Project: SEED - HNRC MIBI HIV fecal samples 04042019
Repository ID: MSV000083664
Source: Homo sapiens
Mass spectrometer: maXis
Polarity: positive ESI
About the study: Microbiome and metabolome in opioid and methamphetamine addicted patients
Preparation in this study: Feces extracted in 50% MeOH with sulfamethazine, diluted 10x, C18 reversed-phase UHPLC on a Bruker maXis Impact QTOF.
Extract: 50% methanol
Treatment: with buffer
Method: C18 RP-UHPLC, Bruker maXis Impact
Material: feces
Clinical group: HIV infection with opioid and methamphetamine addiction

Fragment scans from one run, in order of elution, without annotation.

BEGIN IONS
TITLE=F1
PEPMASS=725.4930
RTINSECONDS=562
722.498 2
723.323 3
723.500 2
725.496 100
END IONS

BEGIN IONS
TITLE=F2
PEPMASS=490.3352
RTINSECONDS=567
171.064 1
186.090 1
208.045 14
209.051 3
210.038 1
243.126 1
381.185 1
472.324 3
490.335 100
END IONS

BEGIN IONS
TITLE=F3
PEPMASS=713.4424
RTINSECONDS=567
135.118 4
264.271 6
272.260 5
282.283 7
339.268 5
414.303 13
415.303 6
536.506 48
537.509 18
554.515 15
677.473 4
678.475 5
711.475 5
713.444 100
END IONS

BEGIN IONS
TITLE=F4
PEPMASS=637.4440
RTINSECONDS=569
80.950 10
164.924 7
267.134 8
322.192 12
324.202 26
599.404 12
601.421 55
602.420 22
603.435 45
604.442 9
634.516 16
635.148 12
635.402 7
637.442 100
END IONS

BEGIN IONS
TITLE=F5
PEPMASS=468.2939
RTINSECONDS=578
181.032 3
208.044 77
209.051 20
210.048 4
220.045 5
234.059 7
248.075 7
249.078 4
264.103 3
276.105 4
332.170 10
400.231 12
401.236 4
468.293 100
END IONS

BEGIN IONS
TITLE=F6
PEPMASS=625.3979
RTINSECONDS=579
477.989 5
540.007 12
622.029 100
623.032 26
625.394 15
END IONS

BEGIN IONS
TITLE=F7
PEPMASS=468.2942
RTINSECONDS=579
208.044 93
209.050 24
220.044 16
234.060 15
248.077 8
262.089 5
332.168 6
400.233 11
468.294 100
END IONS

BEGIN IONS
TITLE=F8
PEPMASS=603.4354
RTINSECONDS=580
116.994 4
131.010 4
174.065 7
267.135 38
268.141 3
281.154 4
324.205 76
325.210 21
356.194 6
587.487 3
600.463 4
601.423 26
601.471 14
603.437 100
END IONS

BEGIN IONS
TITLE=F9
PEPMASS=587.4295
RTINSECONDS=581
141.070 1
475.299 1
558.023 1
584.374 1
587.429 100
END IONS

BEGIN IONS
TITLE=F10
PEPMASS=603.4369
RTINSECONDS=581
116.993 5
174.066 5
253.118 6
267.135 29
268.142 7
324.204 100
325.207 24
326.214 5
587.495 9
601.421 41
601.483 8
603.436 94
END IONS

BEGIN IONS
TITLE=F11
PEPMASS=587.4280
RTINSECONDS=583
284.295 1
321.238 1
389.245 1
475.304 1
476.306 1
558.024 1
584.379 1
587.429 100
END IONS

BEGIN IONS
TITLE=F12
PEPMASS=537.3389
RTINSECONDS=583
127.038 1
142.940 6
256.268 1
282.279 10
287.156 1
299.307 1
499.279 3
537.340 100
END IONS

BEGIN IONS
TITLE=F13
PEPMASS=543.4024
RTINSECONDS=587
109.105 2
252.273 7
253.273 3
256.264 11
270.282 13
271.280 2
284.300 3
432.283 2
499.276 3
506.493 6
507.493 4
524.506 20
525.510 5
543.403 100
END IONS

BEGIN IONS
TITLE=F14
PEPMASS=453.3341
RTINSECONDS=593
187.038 100
188.040 16
450.289 19
451.291 9
453.333 12
END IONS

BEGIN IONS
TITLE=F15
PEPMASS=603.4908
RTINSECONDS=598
140.903 10
141.072 25
306.282 14
319.225 16
321.242 27
322.240 11
323.254 15
324.200 14
587.494 11
600.410 17
601.397 26
601.462 21
601.525 75
603.497 100
END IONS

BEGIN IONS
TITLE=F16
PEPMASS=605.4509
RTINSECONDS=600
141.071 6
181.101 5
209.126 6
306.278 5
321.240 8
324.208 8
325.208 6
602.531 23
603.435 100
603.498 20
605.451 95
END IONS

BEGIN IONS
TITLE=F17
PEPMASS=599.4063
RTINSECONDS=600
115.054 5
141.071 100
142.075 16
335.255 21
336.256 5
457.319 11
458.328 6
461.301 12
462.306 7
463.309 8
597.337 7
597.440 5
597.485 5
599.404 91
END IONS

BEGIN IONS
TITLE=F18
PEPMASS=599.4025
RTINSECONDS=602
141.071 100
142.074 16
164.925 5
335.251 16
336.252 6
427.313 5
457.327 7
461.299 8
462.319 6
597.339 9
597.398 22
597.469 7
597.894 7
599.402 71
END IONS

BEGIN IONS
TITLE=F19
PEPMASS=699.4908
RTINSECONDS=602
286.216 6
287.199 10
355.068 10
419.250 5
427.251 16
428.261 5
457.263 8
554.458 8
637.484 5
669.481 42
670.408 4
670.485 25
697.424 5
699.490 100
END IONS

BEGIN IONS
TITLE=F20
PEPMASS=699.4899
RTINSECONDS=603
119.085 12
223.065 6
287.195 6
419.255 18
420.256 11
427.254 16
428.257 11
457.263 6
578.514 8
625.418 6
628.434 8
669.482 45
670.490 19
699.491 100
END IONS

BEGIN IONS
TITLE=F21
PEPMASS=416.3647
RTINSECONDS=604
150.067 19
151.077 100
152.083 24
163.079 4
177.091 4
191.111 14
192.112 4
416.366 20
END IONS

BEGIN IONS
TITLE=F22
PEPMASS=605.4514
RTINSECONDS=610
133.087 6
198.862 5
321.244 14
322.247 5
323.255 22
324.200 8
324.256 7
325.210 8
602.525 10
603.431 100
603.497 28
603.555 6
605.452 90
END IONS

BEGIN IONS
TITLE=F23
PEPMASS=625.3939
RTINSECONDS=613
477.991 4
540.006 13
622.029 100
623.032 25
625.393 35
END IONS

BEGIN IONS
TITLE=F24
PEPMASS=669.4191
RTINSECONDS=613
667.492 48
669.418 100
END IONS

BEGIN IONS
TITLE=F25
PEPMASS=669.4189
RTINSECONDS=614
629.457 1
667.493 36
669.419 100
END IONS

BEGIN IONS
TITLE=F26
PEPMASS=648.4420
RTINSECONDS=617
563.376 5
592.529 16
593.522 6
607.448 4
645.491 6
648.441 100
END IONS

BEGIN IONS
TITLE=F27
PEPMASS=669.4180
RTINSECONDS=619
95.088 1
161.134 1
268.194 1
371.370 1
630.388 1
667.479 3
669.419 100
END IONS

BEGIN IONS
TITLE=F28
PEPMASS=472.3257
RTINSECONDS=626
180.051 1
187.040 2
208.044 24
209.052 6
420.878 2
470.391 2
472.325 100
END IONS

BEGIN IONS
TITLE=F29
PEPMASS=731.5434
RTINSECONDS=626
255.159 1
419.252 1
593.527 1
728.551 3
729.588 1
731.543 100
END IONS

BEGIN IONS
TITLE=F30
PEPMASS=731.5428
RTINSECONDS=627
419.259 4
601.498 2
602.504 2
605.457 2
669.415 2
675.510 1
728.374 1
728.548 3
729.376 1
729.416 2
729.583 4
731.543 100
END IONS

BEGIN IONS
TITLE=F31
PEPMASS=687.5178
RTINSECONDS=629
627.430 1
629.446 2
630.475 1
667.789 1
684.505 1
685.432 2
685.551 1
687.517 100
END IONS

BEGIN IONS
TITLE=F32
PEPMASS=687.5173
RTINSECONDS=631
226.953 2
627.433 4
629.453 3
630.445 3
667.794 2
684.526 4
685.432 5
685.557 4
687.517 100
END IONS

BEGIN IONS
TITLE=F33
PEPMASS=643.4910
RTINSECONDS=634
165.093 1
323.189 1
325.211 2
531.373 1
560.507 1
605.460 5
606.451 2
607.471 3
608.471 2
609.484 1
641.373 2
641.538 5
643.492 100
END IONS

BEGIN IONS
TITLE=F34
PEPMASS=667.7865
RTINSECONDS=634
89.062 8
233.199 8
277.214 15
309.283 18
606.545 21
607.546 11
629.372 6
629.455 11
630.441 12
667.787 100
END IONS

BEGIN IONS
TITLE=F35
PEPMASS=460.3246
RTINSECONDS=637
158.966 2
194.029 12
195.037 8
196.038 1
457.325 1
460.326 100
END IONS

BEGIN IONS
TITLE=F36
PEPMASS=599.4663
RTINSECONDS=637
80.948 2
133.088 2
235.094 2
246.219 2
487.343 2
597.338 2
597.506 2
599.466 100
END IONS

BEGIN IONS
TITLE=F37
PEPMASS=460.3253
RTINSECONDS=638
194.028 13
195.035 7
196.039 1
460.325 100
END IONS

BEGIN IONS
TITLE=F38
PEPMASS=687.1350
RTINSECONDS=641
496.332 3
621.416 3
683.510 3
685.440 13
687.136 100
END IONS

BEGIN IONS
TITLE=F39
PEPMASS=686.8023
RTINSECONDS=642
389.255 4
603.411 3
627.434 4
629.442 4
631.468 4
686.803 100
END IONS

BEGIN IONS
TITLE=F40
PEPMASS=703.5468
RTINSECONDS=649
216.929 5
355.072 7
357.068 4
359.034 6
419.266 5
449.292 6
450.295 5
581.450 5
639.497 10
701.512 18
703.550 100
END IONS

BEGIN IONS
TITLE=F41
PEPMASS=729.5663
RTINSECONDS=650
325.209 2
449.290 5
685.435 57
686.441 36
687.443 10
706.479 6
729.565 100
END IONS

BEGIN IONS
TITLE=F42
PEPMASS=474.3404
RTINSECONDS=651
208.045 15
209.054 8
210.049 3
471.324 5
472.323 3
474.342 100
END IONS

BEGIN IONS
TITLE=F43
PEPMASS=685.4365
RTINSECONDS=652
685.436 100
685.540 1
END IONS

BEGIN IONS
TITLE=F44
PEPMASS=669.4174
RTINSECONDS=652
325.215 1
327.229 2
328.229 1
607.470 3
608.472 3
609.473 1
610.407 1
666.514 1
667.559 1
669.419 100
END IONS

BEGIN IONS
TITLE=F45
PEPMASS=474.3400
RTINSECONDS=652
208.042 11
209.048 5
210.056 1
458.315 2
471.328 3
472.327 2
474.341 100
END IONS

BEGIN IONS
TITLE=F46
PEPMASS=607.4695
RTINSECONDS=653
228.233 5
323.253 4
325.214 100
326.220 21
327.228 69
328.233 25
605.515 6
607.467 69
END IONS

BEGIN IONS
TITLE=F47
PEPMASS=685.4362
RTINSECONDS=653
685.436 100
685.533 1
END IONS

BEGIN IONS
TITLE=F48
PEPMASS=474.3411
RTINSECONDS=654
208.044 12
209.051 4
210.049 1
471.325 1
472.339 1
474.341 100
END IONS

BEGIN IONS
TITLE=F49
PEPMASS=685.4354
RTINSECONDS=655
685.435 100
685.537 3
END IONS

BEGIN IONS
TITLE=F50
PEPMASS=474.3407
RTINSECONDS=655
208.044 12
209.051 6
210.054 1
474.341 100
END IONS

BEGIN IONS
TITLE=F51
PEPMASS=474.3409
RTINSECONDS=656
208.044 15
209.051 7
210.052 1
474.341 100
END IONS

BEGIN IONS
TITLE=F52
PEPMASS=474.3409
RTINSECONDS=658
208.044 15
209.051 7
210.052 1
474.341 100
END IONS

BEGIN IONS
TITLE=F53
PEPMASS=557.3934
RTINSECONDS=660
93.072 5
141.072 98
142.073 16
158.966 8
226.953 7
261.162 5
297.237 6
309.238 11
415.312 16
435.280 16
436.284 8
449.302 6
557.392 100
END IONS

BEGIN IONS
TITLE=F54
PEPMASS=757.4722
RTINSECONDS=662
101.073 3
216.926 3
755.175 3
757.470 100
END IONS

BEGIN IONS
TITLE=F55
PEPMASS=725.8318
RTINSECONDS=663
226.955 3
472.325 3
496.330 4
621.421 3
669.423 5
685.436 47
686.442 15
687.445 4
725.829 100
END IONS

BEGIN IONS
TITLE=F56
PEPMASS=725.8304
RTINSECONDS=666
226.951 2
467.312 3
467.811 2
496.826 2
641.505 2
669.412 2
679.463 2
685.436 16
686.442 6
714.433 2
722.589 2
725.829 100
END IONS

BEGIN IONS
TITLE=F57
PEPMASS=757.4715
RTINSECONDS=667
216.924 4
757.473 100
END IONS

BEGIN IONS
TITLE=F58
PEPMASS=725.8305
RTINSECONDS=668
216.922 2
447.279 2
641.509 2
642.518 2
685.437 12
686.447 7
722.996 3
725.829 100
END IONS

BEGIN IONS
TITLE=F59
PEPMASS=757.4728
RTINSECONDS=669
226.957 3
615.488 4
617.506 2
641.517 3
757.470 100
END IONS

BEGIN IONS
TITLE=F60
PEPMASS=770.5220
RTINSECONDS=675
226.951 9
234.193 5
277.220 6
641.510 8
669.409 6
713.454 8
744.838 8
745.509 6
762.985 7
767.609 6
768.517 9
770.525 100
END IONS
